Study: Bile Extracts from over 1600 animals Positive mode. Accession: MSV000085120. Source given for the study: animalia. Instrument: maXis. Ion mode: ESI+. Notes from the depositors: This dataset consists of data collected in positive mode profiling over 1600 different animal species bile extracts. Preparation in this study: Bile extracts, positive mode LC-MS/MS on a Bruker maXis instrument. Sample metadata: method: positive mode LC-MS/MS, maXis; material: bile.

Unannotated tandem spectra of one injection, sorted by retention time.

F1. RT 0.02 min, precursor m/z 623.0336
289.943:7 331.954:14 351.959:9 353.962:6 393.970:24 413.976:15 415.973:15 455.985:20 475.994:24 477.988:37 540.006:98 541.011:12 558.018:32 623.033:100

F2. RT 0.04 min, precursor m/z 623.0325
289.945:8 331.954:15 351.958:10 393.968:23 413.976:16 415.972:15 455.989:22 457.982:9 475.995:25 477.991:42 540.005:97 541.011:10 558.015:29 623.032:100

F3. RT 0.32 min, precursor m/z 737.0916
115.089:3 116.071:33 539.990:4 621.864:5 622.027:100 623.042:15 624.035:5

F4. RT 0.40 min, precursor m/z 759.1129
121.036:3 121.065:66 122.069:10 138.087:8 139.096:3 167.058:4 477.994:4 540.008:7 622.029:100 623.028:14 624.042:4

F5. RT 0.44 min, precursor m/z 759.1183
103.060:4 121.039:6 121.062:31 138.090:12 181.989:4 245.940:4 329.049:4 393.979:4 540.009:6 621.902:10 622.029:100 622.965:5 623.029:16 624.035:4

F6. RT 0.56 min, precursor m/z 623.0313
289.943:11 331.950:12 351.962:9 393.968:24 413.977:14 415.970:15 455.985:27 457.985:6 475.998:27 477.994:42 540.007:100 541.007:10 558.016:42 623.032:88

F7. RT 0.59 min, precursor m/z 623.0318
289.947:9 331.953:11 351.961:10 393.971:26 413.975:17 415.967:14 455.985:23 457.984:8 475.992:24 477.990:37 540.005:100 540.998:13 558.018:33 623.034:84

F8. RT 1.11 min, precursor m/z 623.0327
289.945:8 331.953:14 351.958:9 393.968:25 413.976:15 415.973:14 455.987:19 457.982:7 475.995:25 477.989:40 540.007:100 541.004:11 558.018:35 623.032:86

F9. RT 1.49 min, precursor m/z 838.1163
144.025:3 144.081:27 217.100:20 218.099:9 238.035:3 299.061:4 393.971:4 407.022:3 540.013:3 622.027:100 623.000:7 623.036:21

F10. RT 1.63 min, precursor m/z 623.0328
289.946:7 331.952:12 351.958:11 393.970:26 413.977:16 415.973:14 455.988:19 457.984:5 475.994:20 477.989:35 540.005:100 541.009:11 558.018:31 623.031:81

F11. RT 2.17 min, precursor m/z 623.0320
289.945:10 331.953:15 351.960:11 393.970:25 413.973:16 415.975:15 455.988:20 457.987:9 475.991:27 477.990:47 540.007:100 541.004:12 558.017:35 623.031:93

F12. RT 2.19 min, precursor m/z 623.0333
289.940:9 331.954:14 351.958:10 373.966:8 393.971:24 413.978:16 415.970:17 455.990:20 475.993:24 477.991:40 540.007:100 541.011:12 558.019:35 623.033:89

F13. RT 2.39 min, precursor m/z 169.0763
110.034:5 115.051:19 116.062:6 169.080:100

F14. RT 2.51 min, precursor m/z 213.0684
140.053:11 167.063:17 181.024:4 185.071:100 186.075:14 203.947:3

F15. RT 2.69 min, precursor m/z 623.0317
289.948:7 331.954:15 333.949:7 351.959:9 393.970:24 413.976:16 415.972:18 455.987:21 475.994:26 477.988:44 540.005:100 541.012:10 558.017:34 623.031:90

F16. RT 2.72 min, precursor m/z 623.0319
289.944:10 291.940:9 331.951:13 351.961:8 393.971:20 413.978:17 415.973:17 455.989:25 475.997:25 477.987:42 540.005:100 541.008:13 558.017:41 623.033:88

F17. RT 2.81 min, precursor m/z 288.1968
96.092:75 119.083:59 132.031:63 139.992:71 152.012:75 158.102:61 167.913:63 186.975:57 245.092:100 252.178:76 273.144:92 273.168:72 282.928:56

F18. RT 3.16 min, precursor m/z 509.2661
155.087:5 193.092:6 199.155:5 270.136:5 365.262:7 366.238:75 367.241:17 384.243:14 489.250:5 491.182:7 491.254:100 492.253:29 493.211:5 509.269:61

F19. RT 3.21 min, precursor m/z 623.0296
289.946:7 331.955:13 351.958:10 393.971:24 413.972:12 415.974:15 455.987:19 457.983:7 475.994:23 477.989:41 540.005:100 541.003:13 558.018:32 623.031:90

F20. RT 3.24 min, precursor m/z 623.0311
289.945:9 331.955:14 351.957:8 393.971:25 413.973:18 415.972:16 455.988:18 457.984:6 475.994:21 477.993:37 540.006:100 541.011:13 558.018:36 623.031:78

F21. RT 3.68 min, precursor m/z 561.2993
119.092:6 220.137:7 224.103:5 413.203:6 420.287:6 435.303:8 436.232:9 436.288:33 437.292:15 438.266:7 438.301:9 439.303:7 545.304:9 561.305:100

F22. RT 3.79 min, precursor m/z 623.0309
289.943:10 331.953:12 351.961:10 393.970:28 413.976:14 415.971:13 455.988:20 457.983:8 475.995:26 477.988:36 540.007:100 541.011:10 558.018:34 623.034:88

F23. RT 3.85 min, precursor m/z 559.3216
114.051:15 126.020:15 161.065:11 263.012:13 271.090:11 344.132:12 420.291:14 433.329:20 434.300:100 435.312:78 436.290:57 437.290:14 441.174:13 559.317:56

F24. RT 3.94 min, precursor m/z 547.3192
105.031:6 147.947:6 187.146:7 301.187:8 349.231:7 373.242:11 375.244:7 403.214:6 421.327:11 422.307:21 423.305:13 530.319:7 544.263:6 547.324:100

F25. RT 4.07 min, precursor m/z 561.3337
418.312:6 419.312:3 434.306:2 435.342:9 436.320:51 437.325:14 438.308:3 480.358:2 543.313:8 544.322:4 545.330:2 558.251:5 559.260:5 561.335:100

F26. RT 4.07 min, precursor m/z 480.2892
169.102:18 211.105:11 211.147:10 215.134:15 225.136:16 225.171:14 229.152:12 243.131:11 323.235:12 333.224:14 351.229:100 352.207:12 352.232:12 369.244:40

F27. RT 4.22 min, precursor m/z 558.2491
131.084:6 179.121:5 183.119:5 195.129:6 214.041:5 229.135:5 322.107:6 404.136:5 412.257:6 414.133:6 459.209:6 522.182:9 522.216:13 558.246:100

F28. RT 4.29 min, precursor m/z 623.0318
331.954:13 351.959:7 353.956:7 393.971:24 413.975:15 415.974:15 455.987:19 457.979:7 475.994:23 477.992:37 540.007:100 541.006:12 558.015:30 623.032:94

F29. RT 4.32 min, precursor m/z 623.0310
331.952:10 351.961:10 353.957:7 393.970:22 413.976:14 415.971:15 455.985:22 457.989:8 475.993:22 477.989:37 540.004:100 541.007:11 558.016:37 623.031:98

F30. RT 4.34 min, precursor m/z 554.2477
126.017:4 145.101:4 184.075:4 500.194:11 500.237:4 518.174:3 518.221:9 519.191:3 524.251:3 534.207:4 536.235:31 537.241:9 552.233:5 554.244:100
